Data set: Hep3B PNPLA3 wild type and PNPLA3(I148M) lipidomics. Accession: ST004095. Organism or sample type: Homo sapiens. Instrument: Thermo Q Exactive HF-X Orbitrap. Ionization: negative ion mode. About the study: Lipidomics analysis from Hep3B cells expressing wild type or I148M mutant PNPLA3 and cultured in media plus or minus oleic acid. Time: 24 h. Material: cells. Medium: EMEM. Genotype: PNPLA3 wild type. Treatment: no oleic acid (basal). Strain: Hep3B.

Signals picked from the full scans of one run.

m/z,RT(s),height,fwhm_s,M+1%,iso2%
593.4059,437,9.6e4,8,41,-
661.4388,439,1.1e5,5,40,-
1045.0663,440,4.3e4,26,-,-
452.9226,443,5.2e4,99,-,-
691.5031,444,5.8e4,9,50,-
760.5853,445,5.2e4,27,-,-
329.0325,446,1.8e5,173,-,-
212.9644,447,5.3e4,20,-,-
296.8930,447,4.2e4,10,-,-
369.3374,447,3.7e4,16,-,-
344.9790,448,5.3e4,13,-,-
204.9700,448,4.7e4,3,-,-
773.6420,448,4.0e4,20,-,-
243.1599,448,3.5e4,21,-,-
735.5819,448,2.8e5,77,56,43
212.9104,448,2.1e5,160,-,-
299.9189,448,1.1e5,11,-,-
1199.4213,448,6.9e4,8,-,-
210.8835,448,6.3e4,6,-,-
302.8276,448,5.4e4,10,-,-
239.0921,448,5.3e4,3,-,-
269.2122,448,4.5e4,23,-,-
811.5820,449,3.2e5,6,49,-
839.6185,449,2.5e5,7,62,-
841.6284,449,2.4e5,7,66,-
742.6322,449,1.8e5,22,49,-
214.4566,449,1.4e5,5,-,-
407.1686,449,1.4e5,5,-,-
1069.4650,449,1.2e5,6,63,-
294.9502,449,1.2e5,17,-,-
473.2824,449,1.2e5,6,-,-
1063.4472,449,1.1e5,6,-,-
1131.4340,449,1.0e5,4,-,-
743.5950,449,9.7e4,16,50,-
995.4601,449,8.9e4,6,-,-
430.0688,449,7.6e4,12,-,-
264.9343,449,7.5e4,9,-,-
758.5874,449,7.4e4,6,-,-
829.5916,449,6.2e4,8,55,-
216.3806,449,6.1e4,6,-,-
1733.0153,449,5.8e4,5,-,-
453.4314,449,5.3e4,8,-,-
285.2071,449,4.9e4,15,-,-
286.0266,449,4.1e4,12,-,-
271.2278,449,4.1e4,18,-,-
294.1792,449,4.1e4,9,-,-
840.5397,449,3.4e4,16,-,-
232.9863,450,1.7e5,27,-,-
715.6129,450,1.2e5,17,44,-
1137.4503,450,8.5e4,6,-,-
821.6608,450,5.1e4,5,-,-
1043.0498,450,4.6e4,13,-,-
221.1541,450,4.2e4,5,-,-
216.5051,450,4.0e4,6,-,-
1205.4393,451,5.0e4,7,-,-
242.1760,451,3.8e4,28,-,-
530.3093,451,3.6e4,10,-,-
368.9614,452,8.2e4,25,-,-
429.3372,453,4.2e4,4,-,-
650.4402,454,8.0e4,16,-,-
214.4579,454,5.9e4,28,-,-
562.3875,456,2.2e5,7,32,-
717.5191,457,1.4e5,13,44,-
859.4756,457,7.4e4,6,50,-
506.3613,458,5.1e4,8,40,-
858.5475,459,5.5e4,10,-,-
694.4666,460,9.1e4,15,-,-
1211.0309,460,3.8e4,20,-,-
624.4249,462,6.6e4,11,33,-
717.4718,463,1.3e5,14,46,-
695.4698,463,3.7e4,17,-,-
664.4353,467,4.1e4,6,-,-
935.5064,471,4.6e4,7,-,-
768.4897,472,3.5e4,11,-,-
885.4904,474,3.9e4,8,79,-
843.5184,476,3.0e5,7,50,17
1149.6900,476,4.1e4,6,-,-
652.4350,480,3.9e4,7,-,-
779.4853,484,4.3e4,8,68,-
879.5035,485,4.8e4,6,57,-
705.5190,487,8.8e4,11,46,-
288.1399,488,3.7e4,23,-,-
901.5461,489,4.1e4,8,67,-
767.4878,492,1.3e5,6,45,-
229.9055,492,4.6e4,79,-,-
829.4878,494,1.7e5,5,48,14
873.4895,495,3.5e4,5,52,-
868.5697,495,5.5e4,22,49,25
935.5061,496,5.9e4,7,50,-
214.4557,496,4.8e4,23,-,-
866.5556,496,4.7e4,14,-,-
842.5556,497,2.0e5,19,52,-
212.9645,497,4.7e4,74,-,-
743.4874,500,1.6e5,26,53,-
896.5449,502,9.7e4,12,73,18
754.5032,502,6.6e4,10,38,-
778.5028,502,4.8e4,13,43,-
704.4515,502,3.7e4,13,-,-
731.4880,503,8.5e4,14,61,-
690.4506,503,5.4e4,7,-,-
735.5299,503,4.0e4,10,62,-
754.4665,504,4.1e4,7,-,-
381.3374,505,2.6e5,6,27,-
691.4554,505,9.3e4,9,33,-
791.4873,505,7.1e4,5,48,-
763.5611,505,7.4e4,16,40,-
721.4856,505,5.0e4,19,-,-
844.5661,505,4.1e4,21,-,-
1137.6893,505,3.7e4,5,83,-
1269.7312,506,7.7e4,5,79,36
731.5344,506,6.5e4,21,-,-
708.4839,507,4.9e4,9,-,-
608.3934,508,4.1e4,14,-,-
808.4909,508,3.9e4,5,55,-
210.9687,509,5.8e4,100,-,-
804.5199,509,3.7e4,10,-,-
780.5186,510,6.9e4,11,43,-
831.5180,511,8.9e4,7,52,-
520.3770,512,2.2e5,10,27,-
779.4723,512,4.8e4,4,-,-
678.4503,513,7.2e4,8,63,-
945.2023,513,5.6e4,4,80,67
780.4810,513,5.0e4,12,-,-
492.3819,513,4.6e4,8,-,-
752.4873,513,4.2e4,6,-,-
932.4893,513,4.2e4,12,-,-
864.5006,514,8.8e4,12,69,-
1040.6377,514,8.7e4,7,46,-
764.4988,514,7.1e4,5,39,-
355.3217,514,4.6e4,9,-,-
732.5383,514,3.5e4,20,-,-
920.5957,514,6.7e4,8,52,-
717.4716,515,1.6e5,8,43,-
214.4580,515,5.4e4,14,-,-
297.0591,515,4.5e4,43,-,-
219.8782,516,8.3e4,154,-,-
734.4992,516,3.7e4,8,-,-
761.5456,517,2.6e5,9,46,-
348.9540,518,6.6e4,25,-,-
550.3877,519,5.9e4,6,-,-
692.5583,519,3.5e4,13,-,-
1370.7786,520,9.7e4,6,77,-
872.5443,521,1.8e5,11,-,-
807.5179,521,4.9e4,13,-,-
1289.0558,521,4.4e4,14,-,-
846.5340,521,3.9e4,9,-,-
329.2332,521,3.8e4,7,-,-
693.4712,522,2.0e5,7,41,-
901.5444,522,6.3e4,4,-,-
823.5785,522,3.5e4,6,-,-
757.5028,523,1.2e5,17,-,-
522.3928,523,7.5e4,15,-,-
762.5081,523,6.6e4,9,-,-
767.4881,523,5.0e4,9,-,-
401.0824,523,4.0e4,18,-,-
823.4871,523,3.8e4,6,-,-
873.5473,524,9.9e4,10,-,-
845.5316,524,6.8e4,12,-,-
743.6339,524,6.1e4,26,-,-
227.9814,524,4.9e4,17,-,-
286.0269,524,4.5e4,9,-,-
387.1028,524,4.0e4,19,-,-
861.4900,524,2.3e5,7,60,-
666.4512,524,1.4e5,7,-,-
890.5164,524,1.2e5,21,-,-
216.8792,524,9.2e4,89,-,-
218.8775,524,5.9e4,21,-,-
594.4349,524,5.7e4,5,-,-
250.9645,524,5.6e4,57,-,-
610.4456,525,1.7e5,16,37,-
929.4772,525,1.1e5,6,-,-
486.9961,525,6.4e4,12,-,-
311.2227,526,4.1e4,13,-,-
249.0330,526,3.6e4,16,-,-
842.5556,527,1.4e5,9,52,-
236.9298,527,8.7e4,18,-,-
249.9635,528,2.5e5,76,-,-
1066.6533,528,2.1e5,9,75,-
840.6216,528,9.3e4,16,-,-
870.4514,528,8.6e4,5,-,-
802.4635,529,1.5e5,7,59,-
923.4914,529,1.2e5,4,-,-
691.5548,529,6.7e4,20,-,-
749.6024,530,3.0e5,19,-,-
718.5743,530,2.0e5,25,-,-
784.4916,530,1.0e5,7,-,-
530.3097,530,6.5e4,9,-,-
819.9431,530,6.5e4,5,-,-
956.4968,531,1.9e5,14,-,-
815.5611,531,1.6e5,16,58,-
889.5118,531,1.4e5,12,-,-
1091.4681,531,1.1e5,12,-,-
1017.4621,531,9.4e4,17,75,-
830.5946,531,7.7e4,20,-,-
221.8784,531,6.5e4,64,-,-
280.9827,531,6.4e4,26,-,-
950.4793,532,9.2e4,12,-,-
812.7241,532,7.4e4,11,-,-
239.0922,532,5.9e4,37,-,-
1001.4854,532,5.1e4,11,-,-
